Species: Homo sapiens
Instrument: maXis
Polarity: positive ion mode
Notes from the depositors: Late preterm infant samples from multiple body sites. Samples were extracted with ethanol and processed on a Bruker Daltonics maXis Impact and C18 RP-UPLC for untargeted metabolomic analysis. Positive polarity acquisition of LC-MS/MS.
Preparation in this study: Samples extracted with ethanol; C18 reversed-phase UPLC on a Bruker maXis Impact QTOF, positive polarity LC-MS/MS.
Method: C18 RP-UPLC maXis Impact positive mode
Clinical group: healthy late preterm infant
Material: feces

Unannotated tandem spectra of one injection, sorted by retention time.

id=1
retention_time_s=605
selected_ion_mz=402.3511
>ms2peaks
[109.065 41]; [121.066 77]; [136.052 334]; [137.060 999]; [138.067 354]; [139.071 44]; [149.062 67]; [150.069 147]; [163.076 135]; [177.092 709]
[178.095 88]; [191.107 59]; [399.308 66]; [400.313 53]; [402.352 494]
$$$$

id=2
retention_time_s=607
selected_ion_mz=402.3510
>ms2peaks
[136.053 340]; [137.061 999]; [138.067 510]; [149.097 65]; [150.069 121]; [163.076 96]; [177.092 672]; [178.095 89]; [191.107 55]; [399.315 62]
[400.312 66]; [402.350 443]
$$$$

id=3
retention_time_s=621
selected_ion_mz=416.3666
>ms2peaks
[150.068 204]; [151.076 999]; [152.081 146]; [177.091 47]; [191.108 180]; [416.367 218]
$$$$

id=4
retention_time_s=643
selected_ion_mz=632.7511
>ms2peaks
[99.082 67]; [155.081 56]; [174.073 128]; [175.070 62]; [203.093 202]; [204.090 57]; [209.029 60]; [232.114 146]; [247.047 158]; [249.063 173]
[261.136 79]; [290.159 71]; [305.092 109]; [307.105 143]; [309.103 63]; [317.172 78]; [365.147 123]; [367.140 60]; [389.255 107]; [423.190 98]
[447.295 86]; [481.233 105]; [505.343 64]; [506.343 57]; [539.270 119]; [541.270 57]; [563.379 153]; [597.319 67]; [598.322 75]; [621.418 216]
[622.419 62]; [628.767 80]; [629.101 608]; [629.433 999]; [629.770 601]; [630.100 252]
$$$$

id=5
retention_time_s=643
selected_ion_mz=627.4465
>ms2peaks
[117.091 102]; [155.080 154]; [174.072 151]; [175.069 63]; [175.134 62]; [186.127 62]; [203.094 204]; [209.032 60]; [232.113 165]; [233.113 100]
[233.173 68]; [249.066 97]; [261.136 167]; [290.157 82]; [313.199 62]; [331.213 76]; [371.243 76]; [380.248 61]; [389.250 105]; [409.263 90]
[438.292 135]; [438.786 59]; [447.292 182]; [467.312 133]; [467.812 60]; [496.332 70]; [505.336 148]; [525.353 59]; [539.269 80]; [542.010 89]
[563.386 95]; [564.373 64]; [621.424 144]; [623.964 80]; [624.036 999]; [625.037 171]
$$$$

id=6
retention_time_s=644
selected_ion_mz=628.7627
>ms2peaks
[117.092 75]; [154.059 33]; [155.079 53]; [161.081 30]; [174.073 131]; [175.132 36]; [203.094 90]; [204.092 39]; [209.029 27]; [232.114 109]
[247.046 30]; [249.065 80]; [261.136 50]; [262.138 27]; [290.156 33]; [307.106 36]; [313.201 27]; [319.185 25]; [371.246 31]; [380.246 41]
[389.255 84]; [409.272 44]; [423.191 28]; [438.288 29]; [438.793 27]; [447.295 77]; [467.313 47]; [481.232 35]; [487.326 29]; [505.334 80]
[539.268 29]; [563.381 60]; [597.322 36]; [621.419 89]; [622.424 37]; [628.764 999]
$$$$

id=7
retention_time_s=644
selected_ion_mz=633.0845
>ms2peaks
[99.082 129]; [155.080 136]; [174.073 412]; [175.072 246]; [203.094 378]; [204.093 135]; [207.016 157]; [209.034 214]; [211.029 102]; [232.113 233]
[247.050 183]; [249.063 437]; [251.059 198]; [261.137 189]; [262.134 110]; [289.096 131]; [305.088 161]; [307.105 290]; [319.195 132]; [365.148 357]
[367.147 150]; [423.189 296]; [425.187 105]; [447.293 167]; [481.232 243]; [505.337 273]; [539.279 220]; [563.376 235]; [564.378 123]; [597.311 161]
[621.423 279]; [622.424 136]; [629.099 150]; [629.432 652]; [629.769 999]; [630.102 364]
$$$$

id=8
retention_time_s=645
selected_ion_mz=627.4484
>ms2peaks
[117.093 105]; [154.055 48]; [155.081 157]; [161.083 53]; [174.072 293]; [175.070 100]; [175.131 52]; [203.094 310]; [204.093 63]; [209.031 79]
[232.114 179]; [233.113 96]; [249.063 132]; [261.136 103]; [262.134 87]; [290.158 94]; [307.105 51]; [365.147 60]; [389.248 100]; [409.266 85]
[423.187 48]; [438.296 67]; [447.296 137]; [467.310 50]; [467.819 60]; [481.237 88]; [496.332 65]; [505.336 105]; [539.276 79]; [542.012 130]
[563.382 131]; [564.383 49]; [597.315 92]; [621.424 149]; [624.037 999]; [625.039 199]
$$$$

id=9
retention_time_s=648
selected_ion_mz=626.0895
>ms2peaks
[478.995 42]; [541.011 92]; [622.031 101]; [623.034 999]; [624.036 190]
$$$$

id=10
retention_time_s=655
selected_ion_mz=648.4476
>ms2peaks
[115.076 22]; [117.092 64]; [174.074 59]; [175.135 23]; [203.093 26]; [209.034 36]; [215.146 27]; [232.115 49]; [233.114 26]; [233.172 24]
[247.046 23]; [249.062 33]; [261.135 36]; [313.200 24]; [337.105 95]; [351.229 30]; [371.243 30]; [380.250 46]; [380.751 22]; [389.253 78]
[390.258 22]; [409.267 47]; [409.769 32]; [423.190 24]; [438.288 43]; [438.792 32]; [445.278 23]; [447.296 84]; [467.313 40]; [467.810 25]
[496.333 39]; [505.337 99]; [525.350 22]; [563.377 63]; [621.420 65]; [648.446 999]
$$$$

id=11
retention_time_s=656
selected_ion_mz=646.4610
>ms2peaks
[99.082 329]; [117.093 758]; [155.080 447]; [157.105 538]; [157.124 373]; [174.074 476]; [175.134 556]; [186.125 387]; [203.095 540]; [204.092 348]
[232.116 479]; [233.176 483]; [261.136 407]; [313.201 356]; [331.209 306]; [337.106 526]; [380.248 506]; [389.252 999]; [409.270 514]; [409.768 429]
[429.288 434]; [438.288 592]; [438.793 588]; [445.278 333]; [447.293 962]; [467.308 643]; [467.815 353]; [496.336 510]; [496.832 365]; [503.318 315]
[505.338 945]; [525.355 534]; [563.377 833]; [564.383 323]; [621.422 930]; [622.425 361]
$$$$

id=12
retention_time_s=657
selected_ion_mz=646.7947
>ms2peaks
[99.081 186]; [117.093 581]; [155.082 188]; [157.105 309]; [174.073 347]; [175.072 223]; [175.134 327]; [203.095 525]; [204.090 198]; [232.114 508]
[233.176 230]; [261.137 251]; [290.159 201]; [307.103 276]; [337.106 429]; [351.225 334]; [371.246 215]; [380.249 519]; [389.253 561]; [390.256 223]
[409.270 526]; [409.772 311]; [438.288 667]; [438.796 238]; [447.296 999]; [448.297 320]; [467.314 480]; [467.811 322]; [496.332 335]; [505.338 816]
[506.340 191]; [525.351 232]; [554.376 201]; [563.378 647]; [621.416 605]; [622.423 287]
$$$$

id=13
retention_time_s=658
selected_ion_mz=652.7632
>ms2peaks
[99.081 154]; [117.090 163]; [174.073 468]; [175.071 212]; [203.094 268]; [204.091 300]; [209.032 316]; [232.115 442]; [233.113 226]; [247.049 145]
[249.066 349]; [251.062 166]; [261.135 179]; [305.093 207]; [307.100 311]; [309.100 207]; [337.106 999]; [338.110 185]; [363.138 130]; [365.147 297]
[367.140 141]; [389.254 227]; [423.193 281]; [447.291 306]; [481.230 360]; [505.339 308]; [539.279 206]; [541.273 134]; [563.382 310]; [597.318 246]
[621.421 416]; [622.419 168]; [648.781 163]; [649.115 809]; [649.447 565]; [649.786 368]
$$$$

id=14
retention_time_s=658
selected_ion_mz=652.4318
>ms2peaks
[155.081 118]; [174.073 399]; [175.132 103]; [203.094 318]; [204.094 159]; [209.031 165]; [232.115 213]; [233.114 191]; [247.049 134]; [249.065 258]
[261.138 173]; [262.130 82]; [290.158 74]; [291.158 71]; [307.100 219]; [309.103 84]; [337.106 602]; [338.109 140]; [363.137 87]; [365.147 154]
[389.253 135]; [423.191 123]; [447.295 159]; [481.237 105]; [483.237 80]; [505.339 157]; [539.277 135]; [541.272 87]; [563.380 258]; [597.321 199]
[621.423 265]; [648.445 225]; [648.783 942]; [649.117 999]; [649.450 491]; [649.785 114]
$$$$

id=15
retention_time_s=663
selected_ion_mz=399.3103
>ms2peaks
[115.965 71]; [116.973 40]; [117.960 51]; [145.101 37]; [161.135 46]; [337.993 40]; [379.317 32]; [396.423 412]; [397.425 214]; [399.310 999]
$$$$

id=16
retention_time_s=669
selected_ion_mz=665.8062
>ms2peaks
[115.076 303]; [117.092 633]; [157.102 217]; [157.125 317]; [174.074 254]; [175.135 237]; [186.126 468]; [313.199 332]; [331.208 302]; [351.228 271]
[371.244 354]; [380.250 805]; [389.251 656]; [409.269 807]; [409.772 259]; [438.292 448]; [438.794 436]; [447.292 999]; [448.296 215]; [467.309 559]
[467.820 382]; [496.340 399]; [496.834 262]; [497.328 291]; [505.337 711]; [506.345 288]; [525.354 462]; [525.852 239]; [563.380 610]; [564.380 328]
[583.398 317]; [603.420 212]; [621.422 719]; [622.426 290]; [663.468 366]
$$$$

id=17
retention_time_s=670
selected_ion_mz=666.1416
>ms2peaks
[99.081 233]; [115.077 193]; [117.093 481]; [157.105 384]; [174.073 350]; [175.136 478]; [233.175 452]; [261.138 232]; [273.172 205]; [322.204 389]
[331.212 219]; [351.236 218]; [380.250 492]; [389.252 741]; [400.263 211]; [409.270 563]; [409.767 220]; [438.290 679]; [438.792 533]; [447.295 999]
[448.299 245]; [467.316 714]; [467.815 295]; [496.335 541]; [496.836 210]; [503.321 244]; [505.337 476]; [525.356 281]; [525.862 270]; [545.369 193]
[553.372 218]; [554.373 224]; [563.380 691]; [564.380 216]; [621.419 758]; [663.463 320]
$$$$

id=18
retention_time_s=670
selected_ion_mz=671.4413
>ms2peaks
[174.072 54]; [209.033 44]; [232.115 41]; [249.065 61]; [307.103 77]; [365.150 42]; [423.195 45]; [481.232 42]; [505.332 60]; [563.379 48]
[597.328 49]; [621.427 92]; [667.459 76]; [667.794 865]; [668.128 999]; [668.464 579]; [668.797 150]; [669.127 77]
$$$$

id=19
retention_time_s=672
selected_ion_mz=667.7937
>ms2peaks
[99.082 33]; [117.091 54]; [155.081 24]; [157.105 34]; [174.074 21]; [175.133 29]; [186.125 25]; [203.093 24]; [233.175 28]; [249.063 42]
[261.137 31]; [313.202 26]; [331.210 36]; [351.228 22]; [351.732 21]; [371.240 32]; [380.248 39]; [389.251 70]; [409.268 26]; [423.193 29]
[438.294 54]; [438.792 28]; [447.293 74]; [467.312 46]; [467.821 28]; [496.329 48]; [505.337 74]; [525.352 22]; [554.375 24]; [563.380 64]
[564.380 24]; [621.418 75]; [622.427 30]; [655.358 20]; [667.794 999]
$$$$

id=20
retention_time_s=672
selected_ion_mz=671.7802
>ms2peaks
[87.046 48]; [115.074 49]; [155.076 43]; [174.073 196]; [175.072 51]; [175.136 46]; [203.095 220]; [207.016 48]; [209.030 107]; [211.028 51]
[232.116 110]; [247.049 79]; [249.064 152]; [261.136 115]; [265.057 50]; [305.091 96]; [307.096 102]; [365.152 105]; [367.142 78]; [389.251 90]
[423.191 90]; [425.189 46]; [447.293 80]; [505.342 80]; [539.276 69]; [541.273 64]; [563.382 100]; [564.385 50]; [597.322 110]; [621.420 157]
[655.365 47]; [667.787 90]; [668.130 999]; [668.461 656]; [668.798 481]; [669.133 59]
$$$$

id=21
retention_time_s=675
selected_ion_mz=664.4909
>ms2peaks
[117.092 554]; [155.078 162]; [157.105 232]; [174.073 222]; [175.134 446]; [186.125 427]; [232.115 181]; [233.177 200]; [313.203 280]; [331.210 324]
[351.725 170]; [371.244 258]; [380.250 650]; [380.749 265]; [389.250 718]; [409.267 535]; [409.768 411]; [429.285 199]; [438.289 755]; [438.791 366]
[447.295 999]; [448.295 283]; [467.312 730]; [467.810 304]; [496.334 565]; [496.835 430]; [505.340 598]; [506.336 247]; [525.354 212]; [525.857 264]
[554.371 233]; [563.380 518]; [564.384 259]; [583.397 213]; [621.422 634]; [622.426 242]
$$$$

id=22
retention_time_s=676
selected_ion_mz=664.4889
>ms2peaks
[99.081 165]; [115.076 180]; [117.092 612]; [157.103 215]; [157.124 197]; [175.133 481]; [186.125 271]; [232.113 245]; [233.175 190]; [313.201 355]
[331.209 173]; [342.215 179]; [351.228 301]; [371.241 283]; [380.248 507]; [380.755 181]; [389.253 759]; [390.255 211]; [409.271 668]; [409.770 359]
[438.291 748]; [438.792 404]; [447.294 999]; [467.312 499]; [467.815 391]; [496.335 574]; [496.834 268]; [505.337 804]; [506.334 237]; [525.356 383]
[554.375 236]; [554.877 240]; [563.377 886]; [564.385 270]; [621.424 837]; [622.422 241]
$$$$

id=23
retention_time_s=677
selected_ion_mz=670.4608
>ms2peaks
[667.459 911]; [667.794 999]; [668.129 652]; [668.462 303]; [668.798 85]
$$$$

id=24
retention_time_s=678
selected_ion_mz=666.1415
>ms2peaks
[99.081 195]; [115.077 215]; [117.092 616]; [157.104 180]; [157.122 328]; [175.134 444]; [186.125 380]; [203.095 238]; [232.116 193]; [233.176 216]
[249.061 208]; [313.202 300]; [331.208 192]; [351.224 313]; [351.728 216]; [371.241 337]; [380.249 656]; [380.754 217]; [389.253 999]; [409.271 772]
[409.772 324]; [438.292 732]; [438.794 252]; [447.295 929]; [448.303 276]; [467.310 642]; [467.814 288]; [496.333 554]; [505.337 722]; [506.337 230]
[525.357 476]; [525.856 216]; [554.378 227]; [563.379 801]; [564.382 234]; [621.423 957]
$$$$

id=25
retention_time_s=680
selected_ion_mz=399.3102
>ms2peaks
[115.967 131]; [116.972 64]; [117.960 93]; [133.975 104]; [147.117 123]; [248.073 83]; [264.106 62]; [271.107 49]; [328.040 69]; [329.050 52]
[352.679 274]; [353.185 162]; [353.683 47]; [397.295 48]; [399.311 999]
$$$$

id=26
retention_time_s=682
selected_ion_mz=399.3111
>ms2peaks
[115.962 37]; [133.973 74]; [147.119 136]; [161.130 58]; [248.073 85]; [324.651 58]; [352.679 119]; [353.188 45]; [353.680 43]; [397.291 42]
[399.311 999]
$$$$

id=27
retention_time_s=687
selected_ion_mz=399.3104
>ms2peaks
[115.967 58]; [116.973 42]; [117.962 46]; [133.973 104]; [135.116 41]; [161.132 33]; [397.298 71]; [399.310 999]
$$$$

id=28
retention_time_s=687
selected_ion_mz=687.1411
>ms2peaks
[117.092 69]; [157.103 46]; [175.137 41]; [186.127 50]; [203.092 41]; [209.029 27]; [233.179 41]; [249.065 36]; [313.201 36]; [331.215 39]
[351.227 32]; [371.248 38]; [380.249 29]; [380.749 29]; [389.252 31]; [390.258 29]; [409.269 79]; [409.776 46]; [437.279 28]; [438.290 100]
[438.798 37]; [447.295 115]; [448.294 32]; [467.310 98]; [496.334 49]; [496.831 30]; [505.335 108]; [525.352 42]; [525.852 36]; [554.392 44]
[563.380 55]; [564.380 27]; [621.416 56]; [679.458 69]; [680.460 48]; [687.141 999]
$$$$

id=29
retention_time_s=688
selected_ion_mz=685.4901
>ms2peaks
[87.047 225]; [117.092 647]; [155.081 339]; [157.122 234]; [174.075 204]; [175.134 372]; [186.126 335]; [215.150 256]; [232.115 266]; [233.178 268]
[244.167 206]; [255.160 286]; [313.206 202]; [342.231 176]; [371.243 225]; [380.245 376]; [389.253 522]; [390.255 198]; [409.263 464]; [438.292 699]
[438.786 243]; [447.299 769]; [467.315 593]; [467.814 299]; [495.328 240]; [496.334 348]; [496.846 282]; [505.334 546]; [506.342 282]; [554.376 397]
[563.380 795]; [564.390 268]; [621.417 540]; [622.424 210]; [679.467 999]; [680.466 382]
$$$$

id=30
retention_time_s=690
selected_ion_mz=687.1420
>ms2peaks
[99.082 32]; [115.078 25]; [117.092 45]; [175.134 22]; [186.124 35]; [232.119 33]; [244.166 21]; [313.199 19]; [331.208 28]; [342.223 21]
[351.228 42]; [371.242 24]; [380.248 46]; [380.749 29]; [389.253 41]; [409.271 52]; [409.772 31]; [438.286 72]; [438.789 30]; [447.294 87]
[448.299 20]; [467.314 68]; [467.816 28]; [496.331 43]; [496.834 27]; [505.337 84]; [525.356 34]; [525.850 25]; [554.377 23]; [563.374 68]
[583.401 24]; [621.421 61]; [622.425 30]; [679.459 78]; [680.465 31]; [687.141 999]
$$$$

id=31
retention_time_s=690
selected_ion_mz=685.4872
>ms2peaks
[99.081 246]; [117.092 674]; [157.103 519]; [175.135 436]; [186.123 428]; [203.093 283]; [215.149 249]; [233.175 456]; [313.200 473]; [331.213 360]
[351.223 313]; [371.241 291]; [380.253 445]; [389.253 999]; [400.767 238]; [409.268 761]; [409.773 384]; [438.292 876]; [438.795 347]; [447.296 795]
[467.308 565]; [467.814 316]; [487.319 233]; [495.324 210]; [496.333 706]; [496.831 335]; [505.337 686]; [506.351 238]; [525.352 447]; [525.854 372]
[563.375 568]; [583.405 221]; [621.423 833]; [622.422 257]; [679.461 778]; [680.465 521]
$$$$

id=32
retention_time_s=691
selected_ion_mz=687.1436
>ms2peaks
[117.092 59]; [157.104 41]; [174.075 28]; [175.133 41]; [186.128 25]; [203.093 20]; [215.146 19]; [313.200 44]; [331.214 24]; [351.229 36]
[365.147 21]; [380.250 36]; [389.251 53]; [409.271 70]; [409.769 30]; [438.287 68]; [438.794 28]; [447.296 79]; [448.298 27]; [467.311 58]
[467.815 19]; [496.332 73]; [496.839 30]; [505.336 70]; [506.338 20]; [525.351 28]; [525.853 19]; [539.272 19]; [554.375 23]; [554.869 20]
[563.377 67]; [583.389 18]; [621.419 79]; [679.463 86]; [680.469 41]; [687.141 999]
$$$$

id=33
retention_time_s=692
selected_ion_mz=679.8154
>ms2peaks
[99.080 86]; [108.087 145]; [115.077 138]; [117.091 388]; [157.104 141]; [157.122 133]; [175.136 134]; [186.127 148]; [233.177 123]; [273.184 91]
[313.200 91]; [331.213 108]; [337.105 514]; [338.104 81]; [351.227 146]; [365.138 999]; [366.142 246]; [380.250 173]; [389.253 374]; [409.269 330]
[429.286 116]; [438.289 238]; [438.789 100]; [447.296 328]; [448.296 111]; [467.315 220]; [467.808 88]; [468.311 94]; [496.332 146]; [496.841 105]
[505.334 250]; [525.356 164]; [525.858 162]; [554.381 131]; [563.379 257]; [621.418 246]
$$$$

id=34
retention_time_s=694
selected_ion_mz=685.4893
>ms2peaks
[117.091 537]; [157.105 366]; [157.122 284]; [175.133 300]; [186.125 597]; [203.094 361]; [215.149 276]; [233.175 273]; [331.212 324]; [342.221 248]
[351.222 320]; [371.240 312]; [380.246 607]; [380.749 266]; [389.254 981]; [409.267 893]; [409.774 300]; [438.289 843]; [438.791 518]; [447.292 871]
[448.297 338]; [467.307 585]; [467.814 600]; [468.316 236]; [496.330 674]; [496.837 351]; [497.334 248]; [505.336 999]; [506.342 310]; [525.358 528]
[525.856 235]; [563.376 651]; [621.419 626]; [622.423 340]; [679.465 937]; [680.459 312]
$$$$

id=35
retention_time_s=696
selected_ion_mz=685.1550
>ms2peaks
[117.091 627]; [157.104 330]; [157.120 240]; [175.135 404]; [186.124 297]; [215.146 298]; [233.175 365]; [313.200 270]; [331.210 287]; [351.228 303]
[371.240 284]; [380.249 471]; [380.746 217]; [389.250 534]; [409.270 673]; [409.770 374]; [429.283 214]; [438.284 571]; [438.794 541]; [447.295 999]
[467.311 606]; [467.813 409]; [487.325 212]; [496.334 738]; [496.831 261]; [505.337 731]; [506.337 308]; [525.356 372]; [525.861 251]; [554.373 284]
[563.376 618]; [583.396 307]; [621.424 659]; [622.420 258]; [679.461 702]; [680.470 282]
$$$$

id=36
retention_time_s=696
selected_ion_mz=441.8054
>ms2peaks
[133.975 479]; [179.069 463]; [180.989 473]; [259.039 405]; [315.090 400]; [333.105 452]; [389.169 999]
$$$$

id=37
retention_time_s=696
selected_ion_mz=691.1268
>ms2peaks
[174.074 88]; [203.095 62]; [209.031 45]; [232.117 93]; [249.066 92]; [251.062 47]; [307.098 55]; [423.190 51]; [597.314 41]; [621.422 63]
[679.461 50]; [687.139 144]; [687.475 999]; [687.810 860]; [688.030 52]; [688.140 482]; [688.483 134]; [688.808 62]
$$$$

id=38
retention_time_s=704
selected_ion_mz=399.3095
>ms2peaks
[115.964 37]; [116.975 34]; [121.104 43]; [133.976 57]; [147.116 53]; [161.133 123]; [173.132 44]; [397.384 37]; [399.311 999]
$$$$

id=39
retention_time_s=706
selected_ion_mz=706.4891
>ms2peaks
[157.104 16]; [175.133 16]; [186.126 26]; [203.093 19]; [351.225 22]; [365.137 194]; [366.142 58]; [371.242 31]; [380.247 63]; [380.748 23]
[389.248 26]; [390.251 18]; [409.270 81]; [409.766 23]; [429.289 21]; [438.289 70]; [438.792 30]; [445.280 18]; [447.292 58]; [448.293 18]
[467.312 62]; [467.805 18]; [495.331 26]; [496.334 61]; [496.836 19]; [497.335 20]; [503.312 27]; [505.337 59]; [525.352 27]; [554.374 34]
[554.877 21]; [563.377 42]; [621.412 50]; [679.461 52]; [706.490 999]
$$$$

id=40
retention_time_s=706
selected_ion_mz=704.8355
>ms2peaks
[117.092 313]; [157.101 108]; [157.123 95]; [175.136 170]; [186.124 112]; [215.146 172]; [233.176 104]; [302.203 95]; [351.736 88]; [365.137 999]
[366.141 210]; [371.241 90]; [380.254 211]; [380.742 86]; [389.255 264]; [409.268 255]; [409.774 133]; [429.284 93]; [438.286 157]; [438.795 118]
[447.293 100]; [467.307 288]; [467.816 205]; [496.331 139]; [496.838 112]; [505.338 140]; [525.353 173]; [554.376 134]; [563.387 132]; [621.415 205]
[679.467 225]; [680.472 133]
$$$$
